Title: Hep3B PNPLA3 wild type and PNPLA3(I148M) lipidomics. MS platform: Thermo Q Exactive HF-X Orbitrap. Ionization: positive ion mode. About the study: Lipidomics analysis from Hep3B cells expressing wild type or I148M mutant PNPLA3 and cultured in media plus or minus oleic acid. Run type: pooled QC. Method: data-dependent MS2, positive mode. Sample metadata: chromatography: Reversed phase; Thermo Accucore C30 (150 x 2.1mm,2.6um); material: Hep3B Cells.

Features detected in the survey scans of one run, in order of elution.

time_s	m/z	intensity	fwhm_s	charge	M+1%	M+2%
951	633.5805	3.2e5	7	1	41	-
953	1122.7863	3.8e5	7	1	73	30
953	848.6149	3.6e5	6	1	61	-
953	642.5787	5.7e5	6	1	47	-
953	652.5869	2.6e5	6	1	60	-
953	657.5427	1.7e5	6	1	66	19
954	602.5865	2.4e6	5	1	47	12
954	620.5970	1.4e6	6	1	47	12
954	664.5870	4.4e5	5	-	-	-
954	664.6353	2.0e5	6	-	-	-
955	669.5425	2.2e5	5	1	47	-
955	784.6654	1.1e6	5	1	53	16
955	766.6549	5.8e5	6	1	62	17
955	825.6557	1.9e5	16	-	-	-
956	626.5712	2.9e5	9	-	-	-
956	806.6476	2.5e5	6	1	50	-
956	690.6027	2.3e5	5	1	61	-
956	631.5269	1.9e5	9	1	36	-
956	692.6184	1.8e5	6	-	-	-
958	824.6519	3.9e5	16	-	-	-
958	816.6473	2.1e6	25	1	52	-
958	716.6186	4.0e5	5	1	53	15
958	744.6533	1.7e5	7	-	-	-
959	850.6302	1.0e6	7	1	60	20
959	721.5736	1.8e5	5	1	55	-
959	810.6530	2.2e5	12	1	36	-
960	843.6659	8.8e5	18	1	30	8
960	818.6530	3.1e5	26	-	-	-
960	790.6773	2.7e5	16	-	-	-
961	809.6502	4.3e5	14	-	-	-
961	842.6626	1.7e6	18	-	-	-
961	839.6995	3.6e5	17	1	57	-
962	850.6686	2.4e5	21	-	-	-
969	1356.9083	3.0e5	5	1	71	27
969	846.6225	2.1e5	30	1	48	-
969	1339.8815	6.9e5	5	1	78	37
969	616.6025	1.2e6	5	1	49	11
969	593.5975	7.8e5	10	1	44	10
969	634.6128	7.0e5	6	1	43	12
969	790.6309	6.2e5	19	1	49	13
